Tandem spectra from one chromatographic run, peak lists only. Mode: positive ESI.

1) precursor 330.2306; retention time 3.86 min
(138.0984 11)
(139.0576 11)
(139.0734 10)
(149.0609 66)
(149.0849 12)
(155.0742 11)
(157.0869 12)
(169.0820 11)
(173.1174 13)
(181.1030 12)
(185.0822 12)
(203.1369 16)
(209.0915 11)
(209.1158 34)
(212.1947 24)
(213.2099 10)
(227.1667 12)
(235.1234 15)
(260.1752 11)
(269.1199 16)
(271.2370 13)
(277.2094 14)
(294.1791 13)
(295.1504 10)
(295.1865 100)
(296.1768 10)
(301.1381 11)
(311.2224 20)

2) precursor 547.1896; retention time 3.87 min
(121.0993 6)
(177.1562 5)
(179.1102 7)
(187.1319 7)
(191.0732 16)
(209.0456 8)
(227.1198 6)
(233.0656 14)
(245.0771 6)
(247.9768 6)
(277.0530 8)
(283.2213 6)
(309.2134 6)
(317.0438 6)
(334.1525 7)
(335.1567 17)
(336.9881 11)
(337.0410 8)
(337.1065 100)
(337.1638 7)
(338.0966 17)
(388.1612 6)
(394.2437 7)
(409.2542 6)
(410.2407 7)
(430.2271 6)
(478.0850 9)
(545.2889 6)

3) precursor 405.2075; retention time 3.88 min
(106.0214 22)
(123.0807 23)
(131.0841 17)
(135.0713 34)
(137.0610 22)
(142.0467 26)
(147.0623 20)
(155.1057 26)
(157.0914 23)
(163.0646 35)
(171.1042 20)
(210.0223 29)
(213.1056 42)
(227.1105 51)
(227.1661 20)
(231.1250 43)
(236.1240 18)
(249.0828 20)
(255.1906 25)
(291.2033 20)
(294.0894 27)
(301.1226 23)
(303.1811 19)
(334.2309 20)
(355.0834 26)
(358.9178 23)
(387.2024 100)
(389.2431 27)

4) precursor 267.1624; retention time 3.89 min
(93.0691 23)
(94.0805 5)
(97.0638 20)
(111.0870 17)
(147.1006 23)
(149.0975 26)
(167.1034 19)
(177.1199 21)
(189.1279 16)
(209.1144 15)
(217.0659 12)
(231.1298 19)
(249.1467 31)
(265.1387 15)
(267.1608 100)

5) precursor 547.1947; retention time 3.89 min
(115.9632 7)
(161.0751 7)
(171.1124 7)
(177.9554 7)
(183.1388 7)
(233.0769 18)
(234.0685 7)
(300.1318 8)
(303.1407 7)
(311.2498 9)
(335.1715 7)
(337.0957 100)
(338.0579 7)
(338.1145 16)
(345.1298 8)
(359.1860 6)
(365.1374 7)
(366.1559 7)
(388.1943 7)
(393.0174 7)
(401.1856 12)
(433.2161 6)
(459.2599 10)
(511.3094 8)
(519.2662 9)
(531.2753 7)
(544.1857 8)
(545.3061 7)

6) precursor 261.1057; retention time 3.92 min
(157.0942 100)
(171.0815 79)
(171.1188 57)
(229.0716 68)
(243.1751 84)
(245.0650 63)

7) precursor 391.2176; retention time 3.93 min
(97.1003 8)
(107.0909 10)
(139.0455 7)
(157.0869 18)
(167.0337 7)
(169.1233 7)
(175.0597 7)
(175.1003 17)
(189.1166 21)
(212.1017 9)
(213.1005 9)
(217.1378 16)
(218.1472 7)
(227.1280 25)
(231.1194 20)
(245.1251 14)
(246.1419 9)
(247.0159 6)
(277.1377 8)
(303.0330 8)
(355.2094 28)
(373.1589 11)
(373.2208 100)
(374.2010 11)
(374.2369 23)
(375.1739 7)
(389.1814 22)
(389.2541 8)

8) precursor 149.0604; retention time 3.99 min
(105.0339 19)
(149.0582 100)

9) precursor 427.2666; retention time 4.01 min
(99.0222 17)
(99.0389 15)
(100.0409 15)
(131.0840 17)
(139.1135 16)
(153.0916 17)
(159.1218 15)
(167.1003 39)
(199.1044 14)
(215.1661 15)
(233.0619 16)
(250.1543 14)
(253.0853 14)
(283.1446 14)
(291.1584 14)
(309.1031 18)
(309.1502 24)
(338.2269 14)
(347.1076 15)
(369.1122 20)
(369.2372 20)
(387.1751 15)
(391.2088 26)
(395.2349 18)
(409.2311 25)
(425.2119 24)
(425.2653 20)
(427.2688 100)

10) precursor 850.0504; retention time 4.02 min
(101.0642 7)
(130.0711 7)
(155.0880 6)
(165.0614 7)
(167.1015 7)
(169.0912 7)
(173.0994 7)
(175.1087 6)
(181.0369 6)
(196.1028 9)
(219.1422 7)
(245.9319 7)
(265.0394 7)
(295.0579 6)
(341.1868 7)
(421.2521 7)
(423.2156 6)
(451.2886 7)
(459.1101 7)
(492.1496 6)
(563.9576 7)
(565.9948 6)
(675.9770 6)
(807.8843 9)
(807.9981 100)
(808.9788 13)
(809.0219 14)
(850.0564 26)

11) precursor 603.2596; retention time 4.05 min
(261.1106 24)
(365.1383 100)
(366.1062 8)
(366.1418 18)
(367.0943 5)
(375.2183 4)

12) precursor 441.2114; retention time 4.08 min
(111.0832 16)
(121.0547 17)
(160.9911 11)
(161.0807 13)
(167.1008 11)
(179.0960 11)
(207.1423 15)
(209.0915 13)
(210.1185 17)
(219.1364 12)
(231.1283 12)
(233.0731 17)
(251.0846 13)
(251.1267 12)
(257.1099 14)
(261.1073 23)
(265.1345 12)
(270.1135 12)
(315.2276 13)
(325.1977 16)
(375.1935 11)
(391.2190 12)
(399.1106 11)
(404.2325 12)
(419.0367 14)
(422.2528 11)
(425.3368 11)
(441.2160 100)

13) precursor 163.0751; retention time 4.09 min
(105.0357 49)
(163.0768 100)

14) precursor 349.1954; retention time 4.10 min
(95.0913 55)
(99.0431 80)
(101.0632 45)
(106.8516 49)
(134.0309 74)
(135.1194 47)
(139.0554 66)
(149.0440 76)
(160.9913 100)
(163.1360 55)
(166.0877 72)
(173.1096 89)
(175.1339 61)
(175.1477 54)
(187.1363 75)
(195.0374 57)
(195.1462 81)
(212.1360 50)
(223.1371 81)
(229.0804 94)
(238.9832 44)
(293.2153 47)
(316.1770 55)
(319.0937 62)
(333.1755 61)
(333.2164 67)
(347.1444 89)
(347.2135 51)

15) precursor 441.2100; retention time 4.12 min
(109.0815 10)
(125.0407 8)
(125.0805 13)
(155.1131 7)
(165.0952 8)
(167.0839 8)
(181.1085 7)
(183.1035 9)
(185.1333 9)
(191.0551 10)
(209.1085 8)
(210.1500 9)
(211.1178 9)
(213.0372 8)
(237.1534 7)
(240.1043 10)
(241.1562 7)
(253.1614 7)
(254.1043 7)
(263.1506 7)
(267.1189 7)
(279.1959 7)
(305.0987 8)
(333.1317 7)
(370.1791 8)
(405.2573 7)
(424.2270 7)
(441.2040 100)

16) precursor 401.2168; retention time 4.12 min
(95.0508 57)
(107.0929 77)
(123.0364 64)
(155.1057 47)
(163.0650 67)
(169.0187 83)
(175.0974 52)
(175.1140 45)
(190.0654 76)
(227.1232 100)
(243.1616 45)
(258.1090 49)
(298.0753 48)
(313.1068 45)
(319.1803 46)
(325.1583 44)
(331.2193 67)
(345.2159 44)
(363.2046 48)
(367.2318 51)
(371.1573 69)
(381.0931 70)
(383.2314 44)
(384.2149 52)
(384.2520 65)
(385.2608 97)
(399.0991 96)
(399.2726 47)

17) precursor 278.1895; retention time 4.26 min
(107.0902 41)
(133.1028 13)
(157.0835 100)
(175.0470 55)
(179.0890 66)
(183.1335 72)
(191.0825 40)
(193.0560 39)
(205.0788 32)
(213.0464 35)
(221.1245 53)
(222.0800 52)
(227.0643 23)
(231.1163 39)
(233.1340 82)
(234.0721 25)
(234.1161 37)
(235.1401 49)
(248.0851 42)
(249.2284 33)
(259.1908 55)
(260.1670 39)
(261.1480 76)
(264.0165 38)

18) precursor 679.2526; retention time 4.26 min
(111.0809 9)
(127.0700 6)
(197.1199 8)
(237.1230 5)
(241.0786 7)
(241.1407 5)
(257.1155 5)
(277.1378 6)
(287.2053 5)
(301.0909 5)
(313.9146 5)
(335.1631 5)
(337.0470 11)
(337.1066 63)
(338.1092 22)
(344.1530 5)
(351.1727 11)
(361.2069 5)
(363.1829 10)
(365.1306 100)
(365.2043 10)
(366.0815 6)
(366.1483 19)
(367.1799 5)
(411.0709 5)
(533.1152 5)
(677.3148 6)
(677.3756 7)

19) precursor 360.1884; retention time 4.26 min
(99.0797 22)
(163.0726 100)
(164.0713 18)
(175.0778 14)
(179.1145 15)
(199.1268 15)
(204.1274 18)
(211.1535 15)
(215.0669 17)
(245.1547 21)
(265.1654 9)
(308.0782 13)
(309.1979 10)
(311.0921 11)
(318.0402 10)
(319.2202 11)
(323.2242 12)
(324.1792 13)
(341.2009 24)
(342.1587 13)
(344.0977 15)
(358.3286 12)

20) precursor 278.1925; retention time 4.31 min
(123.1163 78)
(150.0268 70)
(151.1499 65)
(155.0873 20)
(179.0738 76)
(189.0956 55)
(205.0802 41)
(217.1464 60)
(218.1051 100)
(233.0770 71)
(234.1109 64)
(261.0836 30)
(261.1955 43)
(273.1279 40)

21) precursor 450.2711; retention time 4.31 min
(98.1075 76)
(109.0668 83)
(165.0575 65)
(167.0698 65)
(175.1053 57)
(187.1125 65)
(191.0486 64)
(193.1180 71)
(227.1169 57)
(237.1412 84)
(245.1485 64)
(246.1506 61)
(275.1061 51)
(288.1365 95)
(293.1834 68)
(305.1409 62)
(319.1710 52)
(326.1498 54)
(333.0244 66)
(341.2408 61)
(347.0992 62)
(354.1968 57)
(379.1829 55)
(406.1969 73)
(428.1687 64)
(434.2201 55)
(434.3386 54)
(448.2542 100)

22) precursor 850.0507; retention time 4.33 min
(157.0645 12)
(166.1313 12)
(167.0663 10)
(175.9740 11)
(175.9966 9)
(251.1532 10)
(299.9322 11)
(305.1359 11)
(415.2180 10)
(451.9708 12)
(452.9597 13)
(455.2346 14)
(457.2015 11)
(471.2007 23)
(471.9835 9)
(503.9779 9)
(523.9448 18)
(533.2784 10)
(543.9663 11)
(563.9724 11)
(579.2258 11)
(675.8959 10)
(675.9865 21)
(789.9695 10)
(807.9992 100)
(808.9489 13)
(809.0129 28)
(850.0445 71)

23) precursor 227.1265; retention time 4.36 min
(117.9627 85)
(123.0834 94)
(125.0978 100)
(189.1132 61)
(190.8254 17)
(191.1714 83)
(211.0921 95)

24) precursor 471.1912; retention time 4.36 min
(99.0845 29)
(112.0802 28)
(115.0376 28)
(133.0819 38)
(139.0450 31)
(149.0622 47)
(158.1604 33)
(164.1094 27)
(204.0957 28)
(209.1528 32)
(233.0814 42)
(245.0423 31)
(249.1872 55)
(255.1196 29)
(267.1988 28)
(269.1269 42)
(273.1301 29)
(296.1606 36)
(301.1157 28)
(311.2225 29)
(357.0948 34)
(387.1367 29)
(435.1923 38)
(451.0006 34)
(469.2160 35)
(469.2385 38)
(469.3635 33)
(471.1859 100)

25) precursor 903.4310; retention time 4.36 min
(95.0878 17)
(144.0629 10)
(169.0652 10)
(187.1118 13)
(228.1449 10)
(239.1304 10)
(241.0577 11)
(243.1773 11)
(245.0595 17)
(245.1350 13)
(265.1023 9)
(277.1696 10)
(284.8999 9)
(356.2246 11)
(385.2222 12)
(420.2590 15)
(431.2245 9)
(433.2864 10)
(443.1609 10)
(453.2453 10)
(471.1862 100)
(472.1399 10)
(472.1903 21)
(489.2436 10)
(547.3358 9)
(636.3928 9)
(859.4623 9)
(903.4218 18)

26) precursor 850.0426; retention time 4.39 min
(97.0989 8)
(121.1004 10)
(131.0851 7)
(193.0947 8)
(225.0589 9)
(231.0731 8)
(245.1500 7)
(245.9240 7)
(248.9241 13)
(267.0999 8)
(319.9258 13)
(325.9053 8)
(331.1143 8)
(381.1276 9)
(418.1067 7)
(439.2127 8)
(451.9703 7)
(452.2346 8)
(493.9627 8)
(502.2355 8)
(520.2612 10)
(524.1964 7)
(526.3142 7)
(563.9674 13)
(807.8328 8)
(807.9927 100)
(808.9915 16)
(809.0195 22)

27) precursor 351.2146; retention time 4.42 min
(125.0934 25)
(135.0831 20)
(166.1075 27)
(177.0827 18)
(208.1005 15)
(217.0970 23)
(219.0844 15)
(226.1641 18)
(227.1142 17)
(233.1130 22)
(235.1317 16)
(253.1972 20)
(260.1705 16)
(263.0720 22)
(277.0838 14)
(283.0002 15)
(288.1707 19)
(291.1280 15)
(293.1400 11)
(294.2042 16)
(306.1853 24)
(308.1290 11)
(317.1936 24)
(323.1426 16)
(329.1311 17)
(331.2169 15)
(349.1291 17)
(349.2024 100)

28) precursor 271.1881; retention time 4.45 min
(107.0805 9)
(137.1301 14)
(179.1422 12)
(190.8271 20)
(211.0966 11)
(211.2038 16)
(221.0736 13)
(229.0795 7)
(229.2170 26)
(236.1434 13)
(241.1725 10)
(245.0330 17)
(247.1864 5)
(251.2051 7)
(253.1587 7)
(253.1811 17)
(253.2255 13)
(269.1490 11)
(269.1839 12)
(271.1897 100)

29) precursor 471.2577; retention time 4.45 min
(115.8982 31)
(139.1105 29)
(144.1362 32)
(149.0553 38)
(151.1096 36)
(167.1100 32)
(169.1124 35)
(181.1267 44)
(183.1018 31)
(185.0541 29)
(185.1152 32)
(207.1402 33)
(209.0303 30)
(215.1045 29)
(219.1430 35)
(227.1320 39)
(261.1122 100)
(262.1278 43)
(265.2162 35)
(269.1747 30)
(279.1107 30)
(281.1748 30)
(281.2621 29)
(313.2063 39)
(434.2663 35)
(435.2237 32)
(469.2834 41)
(471.2643 36)

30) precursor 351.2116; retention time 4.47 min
(123.0233 9)
(123.0799 7)
(149.0961 6)
(161.0658 5)
(163.1102 5)
(171.1093 5)
(177.0701 7)
(184.0993 4)
(188.1111 6)
(191.0636 4)
(195.0695 5)
(210.1221 4)
(227.1702 5)
(235.1380 4)
(248.1022 5)
(259.1845 7)
(290.1786 5)
(303.1849 5)
(317.2107 7)
(329.0458 4)
(332.1895 4)
(333.2053 5)
(335.1103 4)
(335.1975 6)
(349.1292 6)
(349.1578 9)
(349.2377 6)
(351.2092 100)

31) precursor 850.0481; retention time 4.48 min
(78.9652 8)
(81.0379 9)
(175.0259 9)
(181.0749 9)
(227.1327 8)
(245.9324 14)
(248.9218 8)
(289.1842 10)
(324.8827 9)
(336.7220 8)
(341.1124 9)
(368.9666 9)
(431.9558 14)
(455.1960 11)
(505.2720 12)
(543.9298 12)
(553.2187 8)
(559.3373 9)
(563.8327 8)
(675.9367 14)
(676.0008 16)
(676.9745 11)
(807.7634 11)
(807.8784 16)
(807.9868 100)
(809.0190 30)
(846.4504 9)
(850.0440 58)

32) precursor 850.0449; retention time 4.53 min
(95.0819 8)
(123.0498 8)
(169.0947 13)
(191.1096 8)
(201.1194 11)
(265.1780 8)
(292.9232 9)
(319.2046 9)
(329.9733 9)
(381.2435 8)
(403.1228 8)
(403.2624 8)
(434.0774 10)
(451.9591 8)
(523.9165 9)
(533.2418 8)
(544.9747 17)
(563.9506 15)
(632.2215 9)
(655.9886 10)
(675.7859 11)
(675.9445 10)
(675.9782 14)
(807.8342 10)
(807.9891 100)
(808.9982 33)
(847.4641 11)
(850.0522 64)

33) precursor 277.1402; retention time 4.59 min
(147.0766 34)
(152.0898 52)
(159.1137 63)
(161.1364 46)
(165.0951 61)
(171.1194 45)
(179.1048 55)
(190.0832 100)
(191.2375 13)
(195.1066 73)
(214.1301 46)
(215.1947 63)
(241.2001 43)
(259.1629 43)
(275.1875 48)

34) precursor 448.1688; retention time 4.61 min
(89.0573 57)
(91.0596 32)
(95.0878 45)
(109.1051 33)
(125.0940 50)
(135.1150 40)
(149.0244 55)
(149.0588 100)
(150.0251 36)
(164.0765 36)
(184.1279 36)
(193.0601 45)
(193.0895 45)
(215.1266 41)
(233.1214 47)
(238.1869 38)
(241.1437 63)
(245.1273 39)
(273.1502 37)
(275.1571 34)
(283.0578 39)
(316.2092 42)
(351.2462 39)
(411.2321 39)
(413.2156 34)
(429.1913 34)
(429.2512 55)
(445.2600 34)

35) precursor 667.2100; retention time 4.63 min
(165.0729 11)
(199.1494 12)
(217.1177 12)
(220.1454 11)
(227.1892 10)
(249.0658 11)
(251.0640 9)
(287.0695 9)
(294.1304 14)
(310.6969 10)
(327.2111 10)
(337.0916 46)
(351.1817 18)
(352.2169 10)
(353.0956 100)
(353.1765 12)
(353.2169 9)
(354.0928 16)
(366.1844 13)
(378.2189 11)
(421.2728 9)
(423.0014 9)
(427.1934 12)
(567.2468 9)
(634.2587 9)
(635.3384 9)
(665.1877 9)
(665.3594 14)

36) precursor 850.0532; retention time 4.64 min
(179.0723 8)
(201.0974 8)
(226.8939 8)
(235.1290 7)
(245.9380 10)
(246.9264 17)
(249.1393 9)
(339.3468 9)
(349.2551 9)
(357.9452 8)
(359.9406 9)
(400.7087 9)
(413.2878 10)
(445.2788 8)
(464.2216 8)
(519.2853 7)
(540.2563 8)
(543.9404 11)
(543.9692 9)
(561.2708 7)
(583.9712 8)
(675.9760 28)
(697.0248 8)
(807.8389 15)
(807.8665 15)
(808.0045 100)
(808.9976 14)
(832.3860 8)

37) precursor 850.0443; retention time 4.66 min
(95.0503 6)
(145.0240 6)
(167.0959 6)
(219.1641 6)
(236.9631 10)
(242.0772 6)
(245.0652 5)
(261.1385 5)
(285.0997 8)
(330.1949 6)
(339.9509 5)
(357.9178 6)
(359.0152 7)
(361.1461 5)
(367.1822 9)
(406.2673 5)
(439.2003 9)
(492.3053 7)
(505.1888 7)
(523.9600 6)
(585.2877 5)
(636.2298 5)
(675.9957 8)
(807.9936 100)
(808.9468 8)
(808.9998 6)
(810.0200 8)
(833.4296 7)

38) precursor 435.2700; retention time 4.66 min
(106.0797 9)
(125.0964 9)
(154.0714 7)
(159.0971 10)
(159.1189 7)
(167.0664 8)
(189.0680 10)
(235.1150 7)
(244.1620 7)
(246.1295 7)
(247.1294 12)
(257.1636 8)
(267.0515 11)
(271.1505 8)
(275.1100 12)
(296.1448 9)
(303.1546 9)
(319.1765 7)
(331.1545 7)
(343.0879 7)
(345.1571 9)
(397.2226 9)
(400.2252 11)
(401.2226 15)
(432.1725 13)
(433.0917 8)
(433.2418 27)
(435.2674 100)

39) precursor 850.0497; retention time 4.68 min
(189.1239 9)
(195.1128 15)
(211.1618 10)
(219.1354 9)
(261.0815 9)
(299.8373 10)
(299.8728 10)
(319.9384 16)
(321.2347 10)
(330.1806 11)
(371.2359 11)
(376.2245 10)
(423.3232 9)
(425.2440 9)
(434.2748 12)
(462.2875 10)
(479.2258 9)
(563.9250 10)
(563.9719 28)
(635.9584 12)
(655.9843 9)
(675.9227 18)
(675.9959 12)
(807.9998 100)
(808.9507 11)
(809.0036 12)
(847.4203 10)
(850.0382 56)

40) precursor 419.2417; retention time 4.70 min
(169.0809 14)
(180.9824 7)
(189.1161 7)
(218.1454 10)
(227.1274 23)
(228.0799 6)
(229.1329 7)
(231.1039 7)
(233.0723 8)
(237.1157 9)
(243.0812 16)
(245.1348 14)
(253.1093 8)
(267.1361 8)
(295.2345 10)
(300.1895 9)
(339.1481 8)
(339.2030 7)
(347.1102 10)
(377.2080 8)
(399.0162 9)
(399.2199 44)
(401.1995 8)
(401.2573 15)
(417.1831 10)
(417.2314 23)
(417.2598 21)
(419.2369 100)

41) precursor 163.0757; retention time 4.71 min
(105.0256 34)
(163.0790 100)

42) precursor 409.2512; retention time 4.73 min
(95.0406 14)
(95.0856 11)
(113.0598 16)
(127.1110 13)
(131.0923 13)
(143.0998 16)
(147.0843 17)
(209.1362 11)
(212.1098 16)
(225.0296 12)
(232.0378 14)
(233.0704 15)
(233.0986 14)
(249.1093 12)
(251.1219 12)
(259.0945 12)
(295.2148 12)
(296.0895 14)
(299.1834 13)
(309.1383 13)
(353.1734 13)
(365.1790 18)
(375.2219 14)
(390.2077 13)
(393.2327 12)
(407.1983 16)
(407.2618 17)
(409.2532 100)

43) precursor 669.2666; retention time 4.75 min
(83.0534 12)
(119.0813 13)
(135.0721 12)
(169.0970 11)
(183.1090 12)
(185.1321 11)
(186.1323 10)
(205.1202 14)
(227.1345 17)
(251.1579 10)
(309.1293 11)
(337.0636 11)
(337.0928 28)
(352.1674 12)
(353.1707 9)
(353.2068 10)
(353.2325 10)
(354.2030 11)
(358.1674 18)
(365.1374 10)
(367.1764 14)
(371.1699 12)
(392.2257 10)
(549.2281 11)
(550.2378 15)
(609.2415 23)
(627.3016 10)
(669.2684 100)

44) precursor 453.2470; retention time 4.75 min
(137.0580 4)
(143.0188 3)
(160.0857 3)
(165.1290 5)
(175.1352 7)
(179.1105 5)
(181.1337 4)
(217.1529 3)
(227.1211 4)
(242.1683 5)
(248.1371 5)
(263.0294 3)
(267.1170 5)
(291.2267 4)
(295.1436 4)
(326.1736 4)
(330.1566 4)
(359.2234 4)
(389.2202 3)
(400.2220 5)
(415.2630 7)
(417.2950 6)
(419.2307 4)
(421.2719 5)
(435.3296 4)
(451.1601 5)
(451.2612 22)
(453.2435 100)

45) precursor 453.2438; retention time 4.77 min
(122.0131 33)
(125.0901 23)
(165.0880 32)
(189.1118 39)
(209.1146 29)
(211.1462 31)
(233.0681 25)
(235.1314 28)
(239.1133 24)
(241.1850 31)
(248.0470 40)
(280.2130 27)
(283.1988 29)
(293.0501 25)
(295.1907 32)
(311.2078 29)
(312.1090 32)
(312.2364 27)
(327.2263 28)
(337.1687 27)
(343.0657 25)
(392.1404 42)
(393.2373 31)
(395.1936 40)
(420.3252 31)
(433.2756 25)
(451.2174 74)
(451.2524 100)

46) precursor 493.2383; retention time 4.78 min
(99.0388 20)
(99.0832 27)
(127.0351 23)
(167.1006 21)
(177.0421 19)
(207.0668 25)
(207.1114 22)
(208.1329 21)
(213.1174 21)
(217.0867 20)
(227.1046 20)
(227.1209 25)
(235.1397 21)
(243.1415 23)
(246.1452 33)
(283.1191 25)
(283.2363 21)
(292.1045 21)
(306.1371 32)
(307.1952 27)
(313.2628 19)
(322.2646 28)
(347.2344 22)
(358.2123 19)
(364.1016 29)
(434.2026 24)
(491.2466 25)
(493.2382 100)

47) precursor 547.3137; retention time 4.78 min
(99.0418 7)
(111.0860 7)
(203.1552 9)
(219.0683 7)
(227.1292 7)
(233.0779 25)
(245.1253 9)
(245.1411 13)
(250.1532 9)
(260.1378 9)
(279.1545 7)
(290.0175 7)
(315.1247 9)
(318.1972 8)
(335.1447 10)
(335.1618 9)
(337.0145 15)
(337.1043 100)
(338.1135 9)
(341.1800 9)
(354.1836 9)
(359.1549 10)
(359.1955 15)
(360.2254 7)
(406.1076 11)
(432.2102 9)
(527.3401 7)
(545.3351 10)

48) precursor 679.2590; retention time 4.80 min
(309.2515 4)
(337.0576 7)
(337.1044 71)
(338.1078 10)
(363.1851 4)
(365.1382 100)
(365.1893 12)
(366.1386 29)
(366.1961 5)
(367.2059 4)
(677.4021 4)

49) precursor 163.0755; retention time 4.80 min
(91.9833 5)
(105.0342 43)
(163.0789 100)

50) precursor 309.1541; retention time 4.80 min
(99.0800 28)
(123.0688 24)
(135.0837 24)
(136.0781 30)
(137.0570 32)
(137.0844 44)
(152.1161 26)
(158.1022 26)
(161.0565 32)
(162.0712 30)
(165.1268 23)
(168.0967 32)
(194.1301 34)
(206.1310 36)
(207.1418 26)
(219.1718 37)
(229.0824 23)
(231.0761 24)
(235.0691 40)
(255.1034 32)
(263.1986 46)
(273.1567 29)
(277.0602 24)
(279.2228 30)
(289.1718 44)
(291.2005 100)
(293.1859 38)
(293.2096 67)

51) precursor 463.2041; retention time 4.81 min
(97.0649 59)
(105.0372 80)
(121.0920 85)
(127.0870 55)
(145.0871 58)
(149.0935 56)
(165.1276 58)
(173.1214 67)
(181.0805 57)
(207.1331 55)
(217.1555 76)
(237.1250 53)
(247.1401 55)
(249.1031 81)
(256.1682 77)
(257.1615 84)
(261.1122 100)
(273.1699 55)
(372.2180 61)
(375.1560 60)
(389.2305 55)
(391.1672 74)
(407.2432 57)
(408.2836 81)
(445.3108 73)
(447.2556 91)
(461.2377 84)
(461.3058 84)

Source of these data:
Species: Homo sapiens
Instrument: maXis
Sample: treatment: decomposition of donor body outdoors; method: reverse phase C18, positive ESI, maXis II; clinical group: deceased; material: skin swab; extract: 80% methanol
Project: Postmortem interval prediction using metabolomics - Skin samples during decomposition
